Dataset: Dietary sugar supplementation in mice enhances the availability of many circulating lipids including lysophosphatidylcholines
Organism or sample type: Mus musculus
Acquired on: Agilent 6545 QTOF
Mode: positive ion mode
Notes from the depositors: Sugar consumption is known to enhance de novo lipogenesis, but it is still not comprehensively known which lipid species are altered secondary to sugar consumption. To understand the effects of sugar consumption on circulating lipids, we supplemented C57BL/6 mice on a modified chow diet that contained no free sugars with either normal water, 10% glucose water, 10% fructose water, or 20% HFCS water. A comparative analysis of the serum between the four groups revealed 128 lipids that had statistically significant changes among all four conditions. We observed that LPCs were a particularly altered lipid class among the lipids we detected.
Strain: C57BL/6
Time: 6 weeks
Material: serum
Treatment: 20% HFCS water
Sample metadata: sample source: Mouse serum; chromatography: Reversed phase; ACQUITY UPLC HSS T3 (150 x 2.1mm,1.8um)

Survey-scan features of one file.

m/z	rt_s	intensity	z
953.8	1394	1.7e3	-
955.9	1394	9.8e2	-
766.7	1394	7.0e2	-
501.4	1394	5.7e2	-
858.8	1394	7.4e2	1
908.7	1394	6.0e2	-
515.4	1394	5.8e2	-
487.4	1394	4.6e2	-
478.4	1394	3.5e2	-
918.8	1395	5.9e2	-
700.6	1395	5.7e2	-
876.7	1395	1.7e3	-
954.9	1395	1.4e3	-
743.6	1395	7.7e2	1
820.6	1396	6.6e2	-
808.7	1396	7.9e2	1
738.6	1397	2.0e3	1
369.4	1397	1.6e3	-
882.8	1397	7.0e2	1
917.7	1397	6.7e2	-
284.3	1397	4.0e2	-
980.9	1397	2.1e3	-
768.7	1397	5.6e2	1
799.7	1397	4.6e2	1
913.7	1398	4.1e2	-
953.8	1398	3.5e2	-
908.8	1398	1.4e3	1
930.8	1398	1.0e3	-
864.8	1399	1.3e3	1
794.7	1400	2.6e3	1
934.8	1400	1.2e3	1
998.8	1400	9.9e2	-
283.3	1400	7.9e2	-
549.5	1400	4.8e2	-
986.7	1401	4.2e2	-
547.5	1401	3.5e2	-
1042.9	1401	1.8e3	1
977.8	1401	1.5e3	1
999.8	1401	1.0e3	1
867.7	1401	6.8e2	1
952.8	1401	5.3e2	-
1056.9	1402	7.1e2	1
864.8	1402	6.2e2	-
716.4	1402	3.9e2	-
903.8	1403	5.4e2	-
575.5	1403	8.9e2	1
936.6	1403	5.8e2	1
573.5	1403	5.6e2	-
1203.3	1404	1.4e3	1
601.5	1404	4.4e2	-
284.3	1404	3.9e2	-
1202.3	1404	1.1e3	-
893.7	1404	9.9e2	1
914.8	1404	4.9e2	1
936.7	1404	4.3e2	-
979.8	1404	4.1e2	-
1229.3	1405	6.9e2	1
962.7	1405	5.7e2	1
913.8	1405	3.7e2	-
1022.9	1406	3.8e2	-
970.9	1406	2.6e3	-
928.8	1406	1.3e3	1
884.8	1406	9.3e2	1
660.5	1406	5.6e2	-
283.3	1407	1.0e3	-
714.6	1407	7.5e2	-
934.9	1407	4.8e2	1
1021.9	1407	8.9e2	-
980.9	1408	2.3e3	-
964.8	1408	6.0e2	-
943.7	1408	1.2e3	1
954.8	1408	8.3e2	-
782.7	1408	5.8e2	-
978.8	1409	1.4e3	1
577.5	1409	9.1e2	-
1013.7	1409	4.8e2	-
715.6	1409	4.2e2	1
599.5	1409	4.0e2	-
784.7	1409	3.7e2	-
938.8	1409	3.7e2	-
754.7	1409	6.2e2	1
963.8	1409	4.5e2	-
370.4	1409	4.0e2	-
936.8	1410	1.6e3	-
1004.9	1410	8.8e2	1
878.8	1410	7.5e2	1
429.4	1410	5.6e2	-
990.8	1410	3.9e2	-
808.7	1410	1.4e3	1
603.5	1410	4.4e2	-
1022.9	1410	3.7e2	-
578.5	1410	3.5e2	-
792.6	1411	3.5e2	-
1012.7	1411	5.5e2	-
440.4	1411	4.8e2	-
904.8	1412	1.6e3	1
969.7	1412	1.0e3	-
760.5	1412	5.4e2	-
284.3	1412	3.9e2	-
971.8	1412	4.7e2	-
